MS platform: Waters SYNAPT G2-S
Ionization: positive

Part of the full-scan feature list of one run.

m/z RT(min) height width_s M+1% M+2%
182.092 6.48 4.4e2 10 - -
178.950 6.50 8.4e2 7 - -
333.116 6.50 7.0e2 7 - -
171.065 6.52 2.2e3 7 - -
347.097 6.52 1.7e3 4 - -
547.103 6.52 1.6e3 7 28 -
169.061 6.52 1.5e3 11 15 -
152.034 6.52 6.5e2 5 - -
276.155 6.52 6.4e2 6 - -
345.091 6.52 6.1e2 8 - -
149.026 6.54 1.9e3 9 - -
166.053 6.54 1.5e3 11 - -
531.129 6.54 1.0e3 7 30 -
132.011 6.54 5.7e2 9 - -
281.113 6.55 9.8e2 6 - -
341.047 6.55 4.6e2 10 - -
235.107 6.57 7.5e2 9 - -
343.161 6.57 5.3e2 11 - -
128.107 6.57 5.1e2 17 - -
244.128 6.59 2.5e3 5 11 -
497.132 6.59 2.4e3 10 - -
519.113 6.59 1.7e3 5 - -
173.092 6.59 1.6e3 27 - -
227.092 6.59 1.0e3 8 - -
147.076 6.59 8.9e2 20 - -
291.145 6.59 8.4e2 7 - -
454.146 6.59 6.8e2 8 - -
174.076 6.59 6.0e2 14 - -
378.110 6.59 4.9e2 9 - -
351.107 6.59 4.6e2 11 - -
182.081 6.60 8.0e2 6 - -
459.090 6.60 4.4e2 10 - -
289.138 6.64 6.9e2 7 - -
311.120 6.64 4.9e2 6 - -
243.134 6.64 4.6e2 7 - -
162.055 6.66 7.4e2 5 - -
270.063 6.66 6.4e2 8 - -
422.101 6.67 1.8e3 9 - -
213.123 6.67 1.0e3 14 - -
379.119 6.67 1.0e3 21 - -
170.080 6.67 8.3e2 11 - -
338.171 6.67 8.1e2 5 - -
498.135 6.67 7.5e2 3 - -
331.161 6.67 7.4e2 25 27 -
247.075 6.67 5.8e2 20 - -
242.084 6.67 4.4e2 8 - -
254.102 6.69 1.6e3 20 12 -
302.182 6.69 1.5e3 8 17 -
141.102 6.69 1.0e3 9 - -
332.095 6.69 9.1e2 11 23 -
330.191 6.69 6.0e2 11 - -
172.060 6.69 4.6e2 7 - -
274.092 6.71 2.4e3 17 17 -
253.151 6.71 6.5e2 25 - -
282.155 6.71 6.1e2 5 - -
443.202 6.71 5.3e2 3 - -
179.070 6.71 4.8e2 7 - -
362.217 6.72 2.1e3 8 16 -
190.126 6.72 7.1e2 10 - -
256.082 6.72 6.7e2 11 - -
253.154 6.72 6.4e2 9 - -
196.061 6.72 5.2e2 9 - -
147.043 6.72 4.3e2 12 - -
407.184 6.75 2.1e3 7 - -
128.071 6.75 1.2e3 25 - -
191.102 6.75 1.1e3 21 - -
175.083 6.75 9.9e2 7 - -
175.144 6.75 9.0e2 10 - -
348.069 6.75 6.6e2 10 - -
168.065 6.77 1.5e3 9 - -
239.138 6.77 6.6e2 9 - -
243.146 6.77 4.3e2 10 - -
360.149 6.79 8.1e2 13 - -
459.088 6.79 5.0e2 5 - -
156.076 6.79 4.7e2 15 - -
126.055 6.80 2.5e3 9 9 -
302.087 6.80 2.1e3 6 18 -
326.171 6.80 1.6e3 18 26 -
109.076 6.80 1.5e3 9 - -
126.103 6.80 1.3e3 10 - -
210.076 6.80 1.0e3 5 - -
110.071 6.80 9.9e2 9 - -
140.107 6.80 9.4e2 9 - -
393.168 6.80 8.2e2 8 - -
167.070 6.80 7.4e2 6 - -
438.158 6.80 6.2e2 5 - -
443.114 6.80 5.7e2 4 - -
127.087 6.80 5.6e2 16 - -
324.128 6.80 5.5e2 15 - -
162.076 6.80 4.6e2 20 - -
296.160 6.82 2.0e3 18 - -
610.317 6.82 9.9e2 15 28 -
342.139 6.82 7.8e2 14 - -
357.213 6.82 5.9e2 23 - -
262.103 6.82 4.7e2 6 - -
738.381 6.82 4.6e2 8 - -
184.073 6.84 1.0e3 9 - -
267.163 6.84 9.3e2 4 - -
127.039 6.84 8.6e2 25 - -
114.066 6.84 7.7e2 21 - -
356.170 6.84 5.8e2 9 - -
314.122 6.84 5.2e2 21 - -
118.086 6.84 4.9e2 7 - -
296.066 6.86 1.3e3 6 - -
233.149 6.86 1.3e3 8 - -
280.092 6.86 1.1e3 8 21 -
366.110 6.86 9.7e2 8 - -
346.124 6.86 7.1e2 6 - -
317.161 6.87 2.5e3 16 24 -
524.233 6.87 6.5e2 6 - -
334.337 6.87 5.8e2 70 - -
361.363 6.87 5.0e2 8 - -
360.152 6.87 4.4e2 6 - -
267.630 6.89 9.2e2 11 - -
442.097 6.89 6.3e2 6 - -
274.092 6.91 2.5e3 22 - -
163.060 6.91 1.8e3 29 17 -
197.081 6.91 8.4e2 7 - -
267.664 6.91 6.9e2 6 - -
121.029 6.91 6.4e2 23 - -
167.034 6.91 6.1e2 10 - -
707.215 6.91 5.9e2 6 - -
197.044 6.91 5.6e2 9 - -
426.197 6.91 4.3e2 7 - -
129.102 6.92 2.5e3 21 9 -
292.103 6.92 1.1e3 21 - -
267.614 6.92 9.9e2 11 - -
180.102 6.92 8.9e2 20 - -
267.713 6.92 7.3e2 18 - -
408.149 6.92 5.8e2 6 - -
267.734 6.92 5.2e2 10 - -
270.142 6.94 1.6e3 20 - -
137.060 6.94 6.1e2 7 - -
267.591 6.94 6.1e2 13 - -
267.408 6.94 4.8e2 10 - -
267.512 6.94 4.5e2 8 - -
131.090 6.94 4.4e2 17 - -
267.572 6.94 4.4e2 6 - -
267.690 6.96 6.3e2 11 - -
330.193 6.96 5.6e2 8 - -
267.623 6.96 5.3e2 10 - -
168.066 6.98 1.5e3 6 20 -
267.650 6.98 7.8e2 9 - -
239.139 6.99 9.1e2 5 - -
134.096 6.99 7.1e2 7 - -
110.096 6.99 6.0e2 17 - -
262.105 6.99 5.8e2 6 - -
324.104 6.99 5.6e2 11 - -
275.160 6.99 4.6e2 9 - -
326.169 6.99 4.5e2 8 - -
283.158 6.99 4.4e2 4 - -
393.168 7.02 1.0e3 6 26 -
357.166 7.02 5.6e2 7 - -
279.099 7.02 5.0e2 11 - -
286.151 7.02 4.8e2 6 - -
707.223 7.04 1.3e3 12 29 -
377.145 7.04 1.2e3 6 21 -
262.128 7.04 1.2e3 8 - -
276.192 7.04 5.9e2 5 - -
738.377 7.04 5.7e2 9 - -
156.102 7.06 1.8e3 9 - -
442.097 7.06 9.8e2 4 24 -
343.124 7.07 8.0e2 8 - -
707.212 7.07 7.6e2 6 49 -
159.077 7.07 5.2e2 11 - -
370.074 7.07 5.1e2 6 - -
685.238 7.07 4.4e2 5 - -
684.208 7.09 8.3e2 7 50 -
160.076 7.09 7.9e2 8 - -
267.683 7.09 7.7e2 14 - -
128.107 7.09 6.4e2 20 - -
192.032 7.09 5.1e2 9 - -
305.091 7.11 1.0e3 6 17 21
267.696 7.11 9.4e2 7 - -
336.107 7.11 8.7e2 13 24 -
267.522 7.11 8.2e2 7 - -
289.116 7.11 7.1e2 20 - -
267.655 7.11 6.7e2 6 - -
177.102 7.11 5.3e2 14 - -
626.313 7.12 2.4e3 10 28 -
249.123 7.12 2.3e3 19 17 -
154.086 7.12 1.6e3 20 12 -
179.118 7.12 1.3e3 9 - -
267.643 7.12 1.1e3 11 - -
267.576 7.12 8.1e2 6 - -
267.664 7.12 7.2e2 9 - -
267.562 7.12 6.2e2 8 - -
190.017 7.12 6.1e2 4 - -
208.027 7.12 6.0e2 6 - -
267.421 7.12 4.5e2 15 28 -
164.107 7.14 6.4e2 15 - -
267.507 7.14 5.1e2 12 - -
267.703 7.16 8.3e2 7 - -
304.150 7.16 7.5e2 9 - -
267.728 7.16 7.4e2 8 - -
812.440 7.16 6.5e2 5 - -
311.123 7.16 6.3e2 7 - -
267.680 7.16 6.1e2 6 - -
267.586 7.16 5.0e2 4 - -
327.155 7.18 9.9e2 12 - -
